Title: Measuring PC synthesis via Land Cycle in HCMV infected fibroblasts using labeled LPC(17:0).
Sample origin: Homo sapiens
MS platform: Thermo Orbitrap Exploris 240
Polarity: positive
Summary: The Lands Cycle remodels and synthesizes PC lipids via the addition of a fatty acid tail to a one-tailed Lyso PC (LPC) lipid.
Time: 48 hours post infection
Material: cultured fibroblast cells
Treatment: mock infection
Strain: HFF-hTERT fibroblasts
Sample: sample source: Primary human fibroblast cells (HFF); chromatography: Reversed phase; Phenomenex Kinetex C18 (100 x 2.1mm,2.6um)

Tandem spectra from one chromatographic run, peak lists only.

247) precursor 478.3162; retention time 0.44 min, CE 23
mz_values: [99.8868,202.0658,202.0887,249.7758,308.3543,462.1717]
intensity_values: [52,86,100,66,69,53]

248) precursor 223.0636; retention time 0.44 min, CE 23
mz_values: [61.9935,68.0514,155.2008,190.9472,223.0637]
intensity_values: [12,11,11,11,100]

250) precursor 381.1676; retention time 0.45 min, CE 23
mz_values: [74.9318,155.8614,238.0242,381.1673]
intensity_values: [9,8,8,100]

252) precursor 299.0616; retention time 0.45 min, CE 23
mz_values: [51.9558,98.0142,99.8722,225.1280,299.0621]
intensity_values: [51,46,49,69,100]

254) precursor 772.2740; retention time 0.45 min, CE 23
mz_values: [146.0806,222.0137,286.0592,308.2787,614.9636]
intensity_values: [90,100,93,82,94]

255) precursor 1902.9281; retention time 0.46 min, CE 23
mz_values: [160.5485,162.0698,191.7370,314.1987,1062.3120]
intensity_values: [89,87,91,86,100]

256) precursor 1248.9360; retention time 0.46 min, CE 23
mz_values: [222.0423,403.8939,410.8367,576.7621,1065.3756]
intensity_values: [78,79,100,95,87]

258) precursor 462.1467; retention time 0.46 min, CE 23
mz_values: [59.9805,67.9015,69.9383,102.9741,180.0823,198.1651,269.7493,301.2299]
intensity_values: [81,91,91,83,100,84,88,85]

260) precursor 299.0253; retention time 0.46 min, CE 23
mz_values: [77.0284,100.0115,123.9382,235.1579]
intensity_values: [73,84,100,69]

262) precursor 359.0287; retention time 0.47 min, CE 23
mz_values: [52.9567,70.9356,90.9916,140.0410,153.8206]
intensity_values: [83,95,100,70,73]

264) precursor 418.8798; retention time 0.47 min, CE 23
mz_values: [54.0111,202.0887,279.0589,319.0595,325.7911]
intensity_values: [66,100,53,59,56]

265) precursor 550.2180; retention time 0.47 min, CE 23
mz_values: [73.8409,81.6450,83.7225,85.8107,106.6598,108.9889,111.7152,280.4943,386.4588,409.9937]
intensity_values: [84,90,94,96,100,94,88,97,93,93]

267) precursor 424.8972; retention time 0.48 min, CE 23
mz_values: [51.9843,82.0226,103.9318,157.0466]
intensity_values: [90,100,79,99]

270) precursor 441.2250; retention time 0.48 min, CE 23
mz_values: [51.9568,68.9549,72.8977,157.9040,255.1782,413.3001,429.6641,441.2245]
intensity_values: [4,5,5,5,5,5,4,100]

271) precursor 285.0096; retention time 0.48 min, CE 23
mz_values: [252.2925,280.8499]
intensity_values: [94,100]

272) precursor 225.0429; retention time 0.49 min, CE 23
mz_values: [146.0181,203.1437,225.0428]
intensity_values: [29,26,100]

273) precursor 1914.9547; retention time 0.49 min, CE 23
mz_values: [155.2476,217.7343,319.0108,453.6122,602.5514,612.0010,780.6051,833.4009,914.2355,1354.3823,1426.5835,1480.6272,1722.0542,1865.7417]
intensity_values: [84,97,91,82,86,82,100,88,96,90,99,100,96,86]

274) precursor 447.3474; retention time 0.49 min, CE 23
mz_values: [57.9074,95.8916,132.8855,140.8955,173.9929,191.9516,199.1990,368.7899]
intensity_values: [83,94,77,96,78,100,84,89]

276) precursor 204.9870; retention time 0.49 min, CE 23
mz_values: [119.8614,149.0230,204.9869]
intensity_values: [8,9,100]

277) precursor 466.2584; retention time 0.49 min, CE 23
mz_values: [90.9393,104.0187,137.9874,167.0205,464.5121]
intensity_values: [78,96,87,100,80]

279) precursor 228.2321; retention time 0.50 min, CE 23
mz_values: [76.9009,176.8915,216.1764,228.2323]
intensity_values: [19,17,17,100]

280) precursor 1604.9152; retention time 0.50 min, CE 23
mz_values: [334.5206,370.1318,664.1321,1105.1888]
intensity_values: [100,94,97,91]

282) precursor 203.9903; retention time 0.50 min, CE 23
mz_values: [136.9342,145.8689,195.8655,203.9906]
intensity_values: [14,15,13,100]

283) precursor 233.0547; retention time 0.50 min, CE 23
mz_values: [120.9147,190.0935,192.9733,233.0539]
intensity_values: [18,18,19,100]

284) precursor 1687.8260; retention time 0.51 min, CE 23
mz_values: [171.6305,181.1240,238.4371,314.7316,320.7329,400.2338,414.0310,477.8911,597.9703,894.8362,1145.1725,1224.9851,1372.0663,1686.0190]
intensity_values: [76,83,83,82,90,81,80,78,95,87,97,100,98,93]

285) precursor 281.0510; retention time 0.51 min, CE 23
mz_values: [138.9527,162.0676,195.2311,279.0961,281.0513]
intensity_values: [34,36,33,33,100]

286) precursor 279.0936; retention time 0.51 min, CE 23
mz_values: [68.9128,202.0657,279.0930]
intensity_values: [22,37,100]

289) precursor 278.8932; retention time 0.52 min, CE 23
mz_values: [167.2128,172.2122]
intensity_values: [100,95]

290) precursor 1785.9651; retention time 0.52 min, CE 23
mz_values: [151.9290,182.0907,187.1089,205.2010,332.6705,428.8007,501.8491,557.8754,1033.8376,1071.8844,1282.1747]
intensity_values: [98,95,91,86,95,100,88,96,96,94,92]

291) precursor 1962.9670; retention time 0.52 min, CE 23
mz_values: [162.4561,169.5530,658.6963,1403.3068]
intensity_values: [93,86,99,100]

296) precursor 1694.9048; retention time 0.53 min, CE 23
mz_values: [327.4612,436.0551,450.1818,624.7473,663.3483]
intensity_values: [98,100,83,97,89]

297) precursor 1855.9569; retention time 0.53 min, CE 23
mz_values: [169.5936,172.6271,218.0656,227.0876,265.2668,309.9295,396.5101,416.5620,437.1304,487.4282,955.0179,965.4484]
intensity_values: [100,90,79,91,83,78,79,77,82,90,90,86]

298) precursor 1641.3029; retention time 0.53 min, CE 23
mz_values: [192.1791,245.1221,306.7688,464.1318,923.1825,924.1274]
intensity_values: [82,94,77,100,94,94]

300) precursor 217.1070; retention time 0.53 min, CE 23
mz_values: [155.0703,191.7785,217.1069]
intensity_values: [35,17,100]

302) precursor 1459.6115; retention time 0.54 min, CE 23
mz_values: [226.0404,228.9367,256.8790,259.2189,337.2704,361.0114,752.0607,1194.8179,1417.0699]
intensity_values: [100,82,85,85,90,86,91,87,100]

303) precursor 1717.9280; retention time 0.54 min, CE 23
mz_values: [220.6775,456.7442,558.4318,670.6517,713.4470,740.1600,740.2526,795.7273,826.2339,1315.3259]
intensity_values: [81,85,76,80,84,83,92,92,100,95]

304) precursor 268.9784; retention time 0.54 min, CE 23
mz_values: [55.8910,113.1184,202.0656,214.0872,251.9372,256.3131,268.9804]
intensity_values: [64,47,100,54,52,51,91]

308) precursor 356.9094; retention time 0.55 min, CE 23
mz_values: [50.9101,56.9042,72.0800,73.0469,132.8506,220.2710,285.0102,287.0059,322.8987]
intensity_values: [53,50,52,55,46,51,85,100,52]

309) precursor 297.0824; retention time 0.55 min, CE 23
mz_values: [63.8982,80.9922,88.9782,166.9156]
intensity_values: [92,94,99,100]

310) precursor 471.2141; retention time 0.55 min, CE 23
mz_values: [103.0401,174.0149,219.7839,356.2035,359.1616,471.2150]
intensity_values: [24,22,26,24,29,100]
